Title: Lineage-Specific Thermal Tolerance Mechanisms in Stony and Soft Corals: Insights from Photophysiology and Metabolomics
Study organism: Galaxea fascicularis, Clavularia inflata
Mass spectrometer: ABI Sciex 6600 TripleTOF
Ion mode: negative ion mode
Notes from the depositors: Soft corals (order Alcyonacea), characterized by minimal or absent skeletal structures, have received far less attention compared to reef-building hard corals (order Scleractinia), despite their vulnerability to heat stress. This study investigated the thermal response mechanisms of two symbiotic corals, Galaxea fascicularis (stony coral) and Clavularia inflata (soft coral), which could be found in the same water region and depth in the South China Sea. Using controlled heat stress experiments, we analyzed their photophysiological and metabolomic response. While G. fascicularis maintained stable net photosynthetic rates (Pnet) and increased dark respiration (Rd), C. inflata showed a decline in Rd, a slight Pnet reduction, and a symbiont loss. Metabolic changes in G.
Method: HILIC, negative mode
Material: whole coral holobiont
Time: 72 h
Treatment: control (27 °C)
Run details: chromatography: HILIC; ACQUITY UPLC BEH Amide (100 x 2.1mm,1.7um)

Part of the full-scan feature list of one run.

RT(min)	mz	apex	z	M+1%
1.32	394.119	5.0e3	-	-
1.32	828.605	4.4e3	-	-
1.32	639.160	3.8e3	-	-
1.32	911.572	3.3e3	-	-
1.32	193.086	3.3e3	-	-
1.33	171.138	4.6e3	-	-
1.33	281.175	3.6e3	-	-
1.34	115.040	9.1e3	-	-
1.34	144.038	6.2e3	-	-
1.34	287.164	4.0e3	-	-
1.34	115.076	3.3e3	-	-
1.35	99.925	1.1e4	-	-
1.35	747.515	8.6e3	-	-
1.35	71.014	5.7e3	-	-
1.35	223.029	3.7e3	-	-
1.35	164.035	3.1e3	-	-
1.35	1019.581	3.0e3	-	-
1.35	303.158	2.8e3	-	-
1.35	673.344	2.7e3	-	-
1.35	735.433	2.7e3	-	-
1.35	668.206	2.6e3	-	-
1.36	113.024	2.2e4	-	-
1.36	991.599	2.1e4	1	60
1.36	341.085	1.9e4	1	14
1.36	580.324	9.3e3	1	34
1.36	98.025	7.7e3	-	-
1.36	407.255	6.1e3	-	-
1.36	281.039	4.9e3	-	-
1.36	373.200	4.8e3	-	-
1.36	790.542	4.7e3	-	-
1.36	339.119	4.0e3	-	-
1.36	392.211	3.6e3	-	-
1.36	852.609	2.8e3	-	-
1.36	283.190	2.7e3	-	-
1.36	151.040	2.5e3	-	-
1.36	362.238	2.5e3	-	-
1.36	520.253	2.2e3	-	-
1.38	309.205	1.5e4	1	19
1.38	397.184	7.8e3	-	-
1.38	313.180	6.7e3	-	-
1.38	325.028	6.0e3	-	-
1.38	65.998	3.1e3	-	-
1.38	780.583	2.6e3	-	-
1.38	459.102	2.5e3	-	-
1.39	810.572	2.2e4	1	63
1.39	233.041	1.5e4	-	-
1.39	99.009	1.0e4	-	-
1.39	572.171	5.4e3	-	-
1.39	87.008	5.4e3	-	-
1.39	209.060	4.2e3	-	-
1.39	863.481	4.1e3	-	-
1.39	269.190	4.1e3	-	-
1.39	211.059	3.5e3	-	-
1.39	83.014	3.3e3	-	-
1.39	270.081	3.3e3	-	-
1.39	95.013	2.5e3	-	-
1.40	166.050	3.6e4	1	11
1.40	786.527	3.3e4	1	50
1.40	813.547	3.3e4	1	53
1.40	307.087	2.7e4	-	-
1.40	112.040	2.2e4	-	-
1.40	297.082	1.2e4	-	-
1.40	254.034	1.0e4	-	-
1.40	250.144	6.6e3	-	-
1.40	510.172	5.6e3	-	-
1.40	161.096	3.2e3	-	-
1.40	205.086	2.7e3	-	-
1.41	383.206	3.0e4	1	22
1.41	286.092	1.6e4	-	-
1.41	350.092	8.7e3	-	-
1.41	223.095	8.6e3	-	-
1.41	243.049	4.3e3	-	-
1.41	407.127	3.7e3	-	-
1.41	478.243	3.6e3	-	-
1.41	325.069	3.4e3	-	-
1.41	538.263	3.3e3	-	-
1.41	175.113	3.2e3	-	-
1.42	269.079	1.8e4	-	-
1.42	237.112	1.8e4	1	17
1.42	1075.582	1.2e4	1	57
1.42	796.556	1.0e4	1	62
1.42	290.075	9.1e3	-	-
1.42	419.165	8.9e3	-	-
1.42	171.049	7.9e3	-	-
1.42	977.592	5.8e3	-	-
1.42	219.102	4.6e3	-	-
1.42	387.135	4.6e3	-	-
1.42	260.076	4.1e3	-	-
1.42	209.057	3.4e3	-	-
1.42	139.076	3.3e3	-	-
1.42	624.339	3.2e3	-	-
1.42	517.203	2.8e3	-	-
1.43	206.022	2.1e4	-	-
1.43	772.512	2.0e4	1	56
1.43	866.564	7.8e3	1	59
1.43	283.155	6.9e3	-	-
1.43	395.168	6.6e3	-	-
1.43	222.041	6.1e3	-	-
1.43	563.320	5.9e3	-	-
1.43	193.122	2.9e3	-	-
